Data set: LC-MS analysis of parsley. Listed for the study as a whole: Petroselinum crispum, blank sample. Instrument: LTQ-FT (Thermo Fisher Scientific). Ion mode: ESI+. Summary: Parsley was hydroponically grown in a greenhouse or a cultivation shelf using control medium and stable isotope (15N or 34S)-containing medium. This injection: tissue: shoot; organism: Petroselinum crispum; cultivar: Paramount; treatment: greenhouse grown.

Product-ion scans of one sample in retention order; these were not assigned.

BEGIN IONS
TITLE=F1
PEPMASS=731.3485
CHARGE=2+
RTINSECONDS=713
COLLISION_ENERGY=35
585.001 100
551.005 22
224.885 20
631.995 19
484.831 18
639.014 16
END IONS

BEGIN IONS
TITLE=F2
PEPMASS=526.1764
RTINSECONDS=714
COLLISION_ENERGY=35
381.116 100
509.220 77
467.180 70
365.204 49
380.154 43
472.329 24
407.448 19
205.066 19
437.242 17
184.984 16
303.231 15
393.772 15
364.183 11
508.030 8
378.840 6
END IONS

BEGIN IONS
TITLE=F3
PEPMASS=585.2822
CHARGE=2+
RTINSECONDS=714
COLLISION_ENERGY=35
260.286 100
222.082 92
288.139 88
540.166 81
481.118 55
498.007 53
343.652 53
340.264 47
244.169 36
END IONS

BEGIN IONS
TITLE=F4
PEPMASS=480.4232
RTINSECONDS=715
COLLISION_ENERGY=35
329.254 100
268.087 68
295.876 44
343.404 42
347.048 41
363.172 34
462.189 31
END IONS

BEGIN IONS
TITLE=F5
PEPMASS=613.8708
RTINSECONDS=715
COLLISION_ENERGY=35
467.034 100
596.051 71
428.897 69
END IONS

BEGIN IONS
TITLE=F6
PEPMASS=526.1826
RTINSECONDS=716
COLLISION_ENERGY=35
509.334 100
381.185 46
219.204 41
508.566 41
363.100 21
365.383 20
478.035 15
467.407 14
472.263 13
491.223 12
347.403 12
510.444 11
437.532 10
466.332 10
328.889 9
268.216 9
380.144 7
346.275 5
364.451 4
END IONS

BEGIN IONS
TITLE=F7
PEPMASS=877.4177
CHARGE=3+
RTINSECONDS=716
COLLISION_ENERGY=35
610.797 100
624.315 89
731.301 48
END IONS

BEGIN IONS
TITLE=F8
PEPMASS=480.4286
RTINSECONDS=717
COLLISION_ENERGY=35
455.272 100
334.059 83
296.129 58
203.909 39
358.286 36
407.301 28
END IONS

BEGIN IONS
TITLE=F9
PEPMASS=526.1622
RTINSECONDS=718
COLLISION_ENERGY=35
467.410 100
509.276 93
406.345 29
381.355 28
347.151 25
250.143 22
407.149 21
363.002 19
380.208 17
275.960 16
396.909 14
291.118 12
401.143 12
345.127 11
379.258 10
374.881 10
508.155 8
END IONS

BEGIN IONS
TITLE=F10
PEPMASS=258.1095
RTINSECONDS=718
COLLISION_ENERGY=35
103.984 100
END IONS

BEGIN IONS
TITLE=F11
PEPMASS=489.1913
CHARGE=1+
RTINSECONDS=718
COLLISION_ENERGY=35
148.041 100
343.932 68
147.023 28
472.039 9
342.001 8
339.196 5
443.991 3
END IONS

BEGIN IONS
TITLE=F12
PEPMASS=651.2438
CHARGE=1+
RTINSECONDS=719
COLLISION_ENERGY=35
505.083 100
290.888 48
351.205 43
518.780 42
553.216 37
396.211 34
435.151 33
367.171 24
485.192 13
END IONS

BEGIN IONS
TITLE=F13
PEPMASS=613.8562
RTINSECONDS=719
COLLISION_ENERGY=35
478.652 100
466.724 98
303.032 84
468.146 63
363.424 59
516.398 47
296.339 36
595.262 32
577.429 30
492.917 26
484.209 25
394.192 18
END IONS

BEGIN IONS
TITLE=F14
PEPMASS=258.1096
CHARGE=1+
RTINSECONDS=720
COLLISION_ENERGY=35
103.951 100
END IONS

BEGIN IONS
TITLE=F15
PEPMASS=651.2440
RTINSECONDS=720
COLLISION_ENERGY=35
504.866 100
553.204 94
514.949 83
512.276 37
334.857 33
604.736 28
271.209 26
443.220 19
518.808 16
632.421 15
633.609 12
END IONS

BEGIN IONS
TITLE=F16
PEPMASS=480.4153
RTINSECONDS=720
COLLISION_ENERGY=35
462.117 100
332.956 49
365.084 48
296.295 44
444.319 18
343.412 15
276.045 13
410.964 12
END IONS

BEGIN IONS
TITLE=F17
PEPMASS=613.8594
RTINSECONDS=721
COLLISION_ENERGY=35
466.185 100
514.951 95
423.885 82
437.976 60
467.492 56
516.257 48
493.677 46
429.079 34
468.294 28
374.936 26
307.084 22
END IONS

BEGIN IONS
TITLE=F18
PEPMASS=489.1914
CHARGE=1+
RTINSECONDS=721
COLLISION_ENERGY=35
147.946 100
146.841 2
END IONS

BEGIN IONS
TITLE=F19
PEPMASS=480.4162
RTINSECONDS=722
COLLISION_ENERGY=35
332.921 100
295.874 87
381.755 30
317.030 28
258.897 13
155.915 12
351.132 12
347.102 10
210.907 10
281.804 8
END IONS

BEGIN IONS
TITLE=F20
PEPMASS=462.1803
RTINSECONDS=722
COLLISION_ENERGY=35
192.977 100
207.034 69
208.999 21
191.023 20
316.159 17
194.024 15
443.752 14
208.085 10
163.137 10
225.086 7
315.103 7
164.882 7
209.920 6
155.104 4
363.798 3
END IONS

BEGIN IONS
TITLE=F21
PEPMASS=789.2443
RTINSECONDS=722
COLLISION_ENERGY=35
433.160 100
446.887 73
542.945 69
312.938 21
690.635 20
285.213 17
427.095 9
END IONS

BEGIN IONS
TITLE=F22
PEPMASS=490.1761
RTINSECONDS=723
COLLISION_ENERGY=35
147.936 100
343.159 4
END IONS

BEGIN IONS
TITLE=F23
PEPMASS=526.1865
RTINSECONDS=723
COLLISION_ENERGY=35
467.317 100
437.210 42
508.707 42
428.302 35
365.659 28
407.053 28
347.031 25
387.971 20
218.999 20
406.267 17
509.489 15
381.029 14
397.075 13
END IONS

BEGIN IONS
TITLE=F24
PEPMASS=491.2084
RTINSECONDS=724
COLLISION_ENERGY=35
147.937 100
146.953 72
149.036 58
344.085 11
344.958 5
472.970 4
474.112 2
375.930 2
END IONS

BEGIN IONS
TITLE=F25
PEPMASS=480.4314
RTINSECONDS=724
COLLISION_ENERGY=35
296.016 100
333.086 71
381.886 66
462.291 20
319.088 12
238.049 11
297.172 9
369.088 7
340.293 7
463.328 6
361.356 5
END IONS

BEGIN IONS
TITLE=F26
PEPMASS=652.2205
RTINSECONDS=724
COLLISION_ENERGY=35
325.004 100
342.873 41
487.100 19
634.158 17
324.330 17
271.098 14
486.421 13
504.741 13
472.147 11
310.170 9
288.955 9
306.960 5
553.790 5
309.328 5
236.999 5
504.013 2
468.513 2
375.139 2
592.281 2
END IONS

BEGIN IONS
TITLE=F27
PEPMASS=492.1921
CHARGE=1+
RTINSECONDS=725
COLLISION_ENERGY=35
147.949 100
182.971 4
END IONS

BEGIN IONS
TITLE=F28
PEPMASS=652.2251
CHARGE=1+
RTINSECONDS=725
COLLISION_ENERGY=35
325.065 100
486.815 31
343.011 30
288.707 21
634.220 18
471.974 16
324.361 12
342.404 10
270.755 8
505.006 8
307.028 6
306.218 5
504.298 4
505.960 4
322.715 3
553.589 2
241.071 2
235.033 2
489.853 2
END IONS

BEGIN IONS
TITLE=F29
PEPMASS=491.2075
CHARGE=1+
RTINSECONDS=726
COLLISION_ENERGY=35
148.057 100
149.041 43
344.057 12
472.887 5
326.211 5
419.217 3
461.010 3
345.075 2
272.759 2
447.029 2
319.286 2
END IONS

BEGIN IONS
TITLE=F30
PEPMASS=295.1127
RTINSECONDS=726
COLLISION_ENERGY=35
277.127 100
148.012 33
259.106 15
235.102 9
143.976 6
249.037 5
278.292 3
194.245 3
233.236 3
267.161 3
207.128 3
122.882 3
250.212 2
268.116 2
END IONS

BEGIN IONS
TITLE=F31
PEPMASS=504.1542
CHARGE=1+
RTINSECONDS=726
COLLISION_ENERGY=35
147.989 100
357.221 5
END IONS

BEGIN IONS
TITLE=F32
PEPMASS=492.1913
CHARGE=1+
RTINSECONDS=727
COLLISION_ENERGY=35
147.935 100
182.957 5
344.819 3
END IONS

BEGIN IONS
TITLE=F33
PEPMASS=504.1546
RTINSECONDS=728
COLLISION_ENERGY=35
148.025 100
END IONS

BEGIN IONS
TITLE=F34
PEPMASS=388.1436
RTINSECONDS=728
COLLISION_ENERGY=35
370.203 100
147.963 96
298.131 27
280.202 23
286.130 19
206.243 12
328.114 11
326.071 10
296.962 9
240.040 7
225.090 7
258.137 7
266.208 6
130.074 6
344.017 6
265.276 5
301.277 5
324.082 5
342.346 5
207.768 4
316.311 3
306.255 3
310.013 3
244.140 2
224.047 2
150.020 2
END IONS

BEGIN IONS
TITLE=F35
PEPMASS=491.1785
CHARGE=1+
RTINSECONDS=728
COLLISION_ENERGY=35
147.998 100
418.969 40
344.042 27
376.449 19
375.298 15
293.208 14
END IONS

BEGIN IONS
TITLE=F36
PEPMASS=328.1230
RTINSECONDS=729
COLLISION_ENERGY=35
148.020 100
310.218 41
309.218 18
215.235 10
319.228 9
252.000 9
238.172 9
230.012 8
223.030 7
268.275 7
97.932 5
116.011 5
291.909 5
127.051 4
271.983 4
250.911 4
233.918 3
281.977 3
271.079 3
208.093 3
166.120 3
284.353 3
129.911 3
210.846 2
258.092 2
END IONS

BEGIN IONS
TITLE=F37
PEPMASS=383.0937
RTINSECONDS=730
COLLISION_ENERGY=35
364.998 100
203.207 43
221.025 42
321.002 39
362.940 29
320.069 24
299.135 13
293.138 12
214.033 7
236.216 7
338.866 7
231.272 5
133.993 4
347.131 3
365.780 3
END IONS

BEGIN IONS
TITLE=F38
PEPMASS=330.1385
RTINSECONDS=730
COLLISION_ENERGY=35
148.039 100
312.101 88
119.996 60
155.979 30
284.185 12
255.938 7
222.917 7
238.302 7
313.146 6
183.019 5
254.099 4
183.933 4
150.034 4
287.232 4
249.883 4
251.746 3
102.008 3
129.857 3
271.987 2
121.969 2
END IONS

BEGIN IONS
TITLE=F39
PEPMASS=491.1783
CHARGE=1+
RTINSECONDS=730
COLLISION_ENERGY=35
147.855 100
474.515 97
419.160 50
360.304 32
149.105 31
288.265 16
375.857 13
END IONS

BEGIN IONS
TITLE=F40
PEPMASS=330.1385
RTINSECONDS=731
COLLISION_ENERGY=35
148.101 100
312.110 50
120.059 34
156.063 16
239.041 11
222.789 6
130.085 6
183.189 5
313.019 4
218.226 3
252.159 3
294.136 3
192.009 3
270.295 3
168.019 2
239.885 2
210.164 2
END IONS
